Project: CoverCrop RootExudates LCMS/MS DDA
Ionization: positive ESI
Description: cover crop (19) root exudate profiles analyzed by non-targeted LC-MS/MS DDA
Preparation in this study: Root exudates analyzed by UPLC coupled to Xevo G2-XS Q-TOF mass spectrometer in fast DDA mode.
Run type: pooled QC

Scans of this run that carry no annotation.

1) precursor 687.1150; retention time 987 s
|| Mass || rel. int. ||
|| 135.1108 || 53 ||
|| 163.0548 || 72 ||
|| 183.1365 || 50 ||
|| 221.1520 || 100 ||
|| 273.1600 || 86 ||
|| 291.1999 || 50 ||
|| 301.1537 || 58 ||
|| 313.9843 || 58 ||
|| 363.0754 || 53 ||
|| 381.0691 || 50 ||
|| 549.1048 || 67 ||
|| 570.4926 || 67 ||
|| 581.3352 || 64 ||
|| 625.6758 || 50 ||
|| 627.5674 || 50 ||
|| 647.3306 || 50 ||

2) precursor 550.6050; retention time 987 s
|| Mass || rel. int. ||
|| 90.9748 || 58 ||
|| 95.0858 || 58 ||
|| 226.9798 || 100 ||
|| 335.2039 || 61 ||
|| 351.2720 || 87 ||
|| 360.1363 || 77 ||
|| 392.0399 || 87 ||
|| 407.1965 || 58 ||

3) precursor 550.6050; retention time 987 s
|| Mass || rel. int. ||
|| 143.1053 || 52 ||
|| 195.0634 || 36 ||
|| 203.0712 || 34 ||
|| 204.9659 || 100 ||
|| 224.9696 || 33 ||
|| 236.0606 || 36 ||
|| 383.1814 || 34 ||
|| 412.9504 || 40 ||
|| 439.1422 || 41 ||
|| 476.2849 || 31 ||

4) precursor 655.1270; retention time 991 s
|| Mass || rel. int. ||
|| 307.0500 || 67 ||
|| 315.1997 || 84 ||
|| 317.0070 || 36 ||
|| 383.1233 || 100 ||
|| 402.9398 || 40 ||
|| 486.9542 || 35 ||
|| 634.0912 || 40 ||
|| 637.1539 || 73 ||
|| 641.5562 || 38 ||

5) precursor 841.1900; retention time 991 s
|| Mass || rel. int. ||
|| 207.9600 || 3 ||
|| 226.9524 || 2 ||
|| 381.0754 || 2 ||
|| 395.1080 || 2 ||
|| 432.9211 || 5 ||
|| 434.0027 || 2 ||
|| 484.9594 || 2 ||
|| 500.9195 || 2 ||
|| 568.0741 || 3 ||
|| 575.1494 || 2 ||
|| 585.3970 || 2 ||
|| 629.9153 || 2 ||
|| 638.9557 || 2 ||
|| 644.4451 || 5 ||
|| 685.5577 || 4 ||
|| 694.1455 || 2 ||
|| 704.8654 || 2 ||
|| 732.9124 || 2 ||
|| 819.9061 || 2 ||
|| 827.9515 || 3 ||
|| 829.8804 || 3 ||
|| 841.1911 || 100 ||

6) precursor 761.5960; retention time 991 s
|| Mass || rel. int. ||
|| 200.9478 || 18 ||
|| 226.9613 || 16 ||
|| 237.0763 || 18 ||
|| 253.0334 || 16 ||
|| 285.9319 || 17 ||
|| 354.9039 || 40 ||
|| 420.8898 || 23 ||
|| 421.8981 || 16 ||
|| 422.8945 || 100 ||
|| 498.8934 || 16 ||
|| 546.5090 || 16 ||
|| 652.7560 || 18 ||
|| 658.4208 || 25 ||
|| 677.4105 || 18 ||
|| 680.9465 || 16 ||
|| 716.4464 || 16 ||
|| 746.4921 || 25 ||

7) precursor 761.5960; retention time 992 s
|| Mass || rel. int. ||
|| 155.1801 || 6 ||
|| 216.9157 || 4 ||
|| 282.0530 || 4 ||
|| 294.9617 || 6 ||
|| 352.8856 || 4 ||
|| 354.8806 || 4 ||
|| 362.9154 || 8 ||
|| 363.9199 || 4 ||
|| 385.0679 || 4 ||
|| 420.9006 || 6 ||
|| 422.8773 || 4 ||
|| 422.8910 || 15 ||
|| 477.3227 || 4 ||
|| 490.9233 || 6 ||
|| 504.9571 || 9 ||
|| 505.3662 || 4 ||
|| 507.3498 || 5 ||
|| 559.1142 || 6 ||
|| 607.3990 || 6 ||
|| 630.1547 || 4 ||
|| 659.6125 || 4 ||
|| 710.9199 || 5 ||
|| 739.7451 || 4 ||
|| 740.5016 || 13 ||
|| 744.2316 || 4 ||
|| 744.4832 || 6 ||
|| 761.5961 || 100 ||

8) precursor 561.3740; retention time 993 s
|| Mass || rel. int. ||
|| 90.9796 || 5 ||
|| 107.9709 || 3 ||
|| 158.9725 || 8 ||
|| 159.9863 || 3 ||
|| 189.1218 || 3 ||
|| 209.1951 || 3 ||
|| 220.9341 || 15 ||
|| 220.9445 || 12 ||
|| 226.9609 || 5 ||
|| 227.9711 || 6 ||
|| 232.9106 || 3 ||
|| 238.0334 || 3 ||
|| 238.0566 || 3 ||
|| 249.1945 || 4 ||
|| 266.9337 || 4 ||
|| 268.0529 || 3 ||
|| 272.9505 || 3 ||
|| 282.9058 || 3 ||
|| 288.9209 || 100 ||
|| 288.9325 || 54 ||
|| 289.9205 || 5 ||
|| 289.9363 || 6 ||
|| 290.9286 || 12 ||
|| 304.9121 || 3 ||
|| 306.8967 || 6 ||
|| 311.0763 || 3 ||
|| 356.9223 || 8 ||
|| 366.8698 || 4 ||
|| 369.0168 || 3 ||
|| 374.8828 || 3 ||
|| 407.2385 || 5 ||
|| 412.8578 || 3 ||
|| 412.8699 || 3 ||
|| 420.8512 || 5 ||
|| 443.1905 || 4 ||
|| 521.4562 || 3 ||

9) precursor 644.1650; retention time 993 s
|| Mass || rel. int. ||
|| 211.9876 || 4 ||
|| 256.7328 || 5 ||
|| 268.0592 || 3 ||
|| 288.9119 || 5 ||
|| 289.2786 || 3 ||
|| 291.9856 || 3 ||
|| 302.8062 || 3 ||
|| 304.9943 || 3 ||
|| 309.0813 || 12 ||
|| 309.0974 || 6 ||
|| 310.0811 || 6 ||
|| 350.8857 || 3 ||
|| 356.9810 || 8 ||
|| 356.9980 || 18 ||
|| 358.9883 || 5 ||
|| 383.2072 || 3 ||
|| 397.9998 || 8 ||
|| 398.0227 || 100 ||
|| 399.0294 || 16 ||
|| 400.0159 || 8 ||
|| 400.0302 || 13 ||
|| 410.7086 || 6 ||
|| 430.9084 || 3 ||
|| 467.8928 || 3 ||
|| 495.2470 || 3 ||
|| 520.9208 || 3 ||
|| 521.1029 || 22 ||
|| 522.1107 || 14 ||
|| 522.7081 || 8 ||
|| 523.1064 || 5 ||
|| 524.7986 || 5 ||
|| 529.8231 || 4 ||
|| 548.7919 || 4 ||
|| 551.3384 || 4 ||
|| 604.1898 || 8 ||
|| 616.3937 || 4 ||

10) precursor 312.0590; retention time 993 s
|| Mass || rel. int. ||
|| 98.9586 || 5 ||
|| 107.0621 || 6 ||
|| 134.8859 || 5 ||
|| 149.0236 || 6 ||
|| 149.0894 || 9 ||
|| 155.8873 || 31 ||
|| 155.8976 || 100 ||
|| 156.8867 || 57 ||
|| 156.8954 || 29 ||
|| 169.1182 || 7 ||
|| 173.8953 || 6 ||
|| 180.9039 || 8 ||
|| 185.9031 || 18 ||
|| 186.9026 || 24 ||
|| 187.9351 || 5 ||
|| 189.1165 || 5 ||
|| 192.9972 || 8 ||
|| 201.1103 || 6 ||
|| 201.8974 || 5 ||
|| 201.9092 || 5 ||
|| 202.1536 || 6 ||
|| 204.8983 || 5 ||
|| 206.8794 || 5 ||
|| 211.0347 || 7 ||
|| 212.8708 || 8 ||
|| 213.0155 || 5 ||
|| 213.1170 || 8 ||
|| 214.0062 || 12 ||
|| 214.1042 || 7 ||
|| 229.8945 || 14 ||
|| 230.8978 || 14 ||
|| 230.9083 || 11 ||
|| 240.1602 || 7 ||
|| 255.1391 || 10 ||
|| 267.1291 || 5 ||
|| 297.2105 || 8 ||

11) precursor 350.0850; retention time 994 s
|| Mass || rel. int. ||
|| 90.9761 || 3 ||
|| 105.0426 || 3 ||
|| 134.0998 || 2 ||
|| 157.8934 || 2 ||
|| 159.9922 || 2 ||
|| 180.1417 || 2 ||
|| 183.9934 || 2 ||
|| 195.9078 || 2 ||
|| 204.8520 || 3 ||
|| 205.8706 || 2 ||
|| 208.8658 || 3 ||
|| 210.0125 || 31 ||
|| 211.0054 || 19 ||
|| 219.8530 || 3 ||
|| 222.1404 || 2 ||
|| 224.8631 || 3 ||
|| 225.8471 || 2 ||
|| 227.0266 || 3 ||
|| 227.0393 || 8 ||
|| 231.2752 || 2 ||
|| 251.0362 || 3 ||
|| 253.8322 || 4 ||
|| 265.3254 || 2 ||
|| 268.0638 || 100 ||
|| 269.0609 || 5 ||
|| 299.0818 || 3 ||
|| 300.1252 || 3 ||
|| 307.2742 || 2 ||
|| 326.7991 || 2 ||

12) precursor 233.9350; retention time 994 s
|| Mass || rel. int. ||
|| 82.0690 || 17 ||
|| 91.0583 || 7 ||
|| 95.0655 || 13 ||
|| 106.9500 || 6 ||
|| 108.0820 || 5 ||
|| 108.1373 || 5 ||
|| 119.0566 || 6 ||
|| 119.0903 || 13 ||
|| 120.0849 || 4 ||
|| 124.0928 || 6 ||
|| 125.0711 || 5 ||
|| 133.8966 || 4 ||
|| 134.8958 || 100 ||
|| 136.1066 || 4 ||
|| 143.8970 || 4 ||
|| 144.9017 || 4 ||
|| 148.0913 || 4 ||
|| 150.9098 || 5 ||
|| 151.0941 || 5 ||
|| 151.9030 || 5 ||
|| 152.0385 || 6 ||
|| 152.9042 || 100 ||
|| 152.9440 || 4 ||
|| 159.1156 || 5 ||
|| 161.1200 || 5 ||
|| 172.0918 || 5 ||
|| 174.1308 || 13 ||
|| 175.9210 || 52 ||
|| 176.1458 || 40 ||
|| 222.8194 || 7 ||

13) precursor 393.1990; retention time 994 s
|| Mass || rel. int. ||
|| 166.9013 || 6 ||
|| 230.8363 || 6 ||
|| 231.0158 || 7 ||
|| 238.8165 || 9 ||
|| 239.9903 || 6 ||
|| 252.8745 || 6 ||
|| 259.8385 || 6 ||
|| 262.8913 || 5 ||
|| 268.8204 || 8 ||
|| 268.8316 || 6 ||
|| 274.8255 || 8 ||
|| 275.3155 || 5 ||
|| 277.3434 || 10 ||
|| 281.8168 || 6 ||
|| 281.8275 || 6 ||
|| 282.8782 || 41 ||
|| 283.8254 || 9 ||
|| 288.3113 || 5 ||
|| 288.8649 || 15 ||
|| 289.3245 || 8 ||
|| 291.3168 || 7 ||
|| 293.8280 || 17 ||
|| 297.8052 || 6 ||
|| 306.8404 || 11 ||
|| 310.8359 || 7 ||
|| 310.8683 || 100 ||
|| 311.8371 || 15 ||
|| 312.1281 || 6 ||
|| 312.8372 || 18 ||
|| 323.0194 || 7 ||
|| 334.8478 || 50 ||
|| 335.8208 || 6 ||
|| 349.2672 || 10 ||
|| 384.0715 || 19 ||
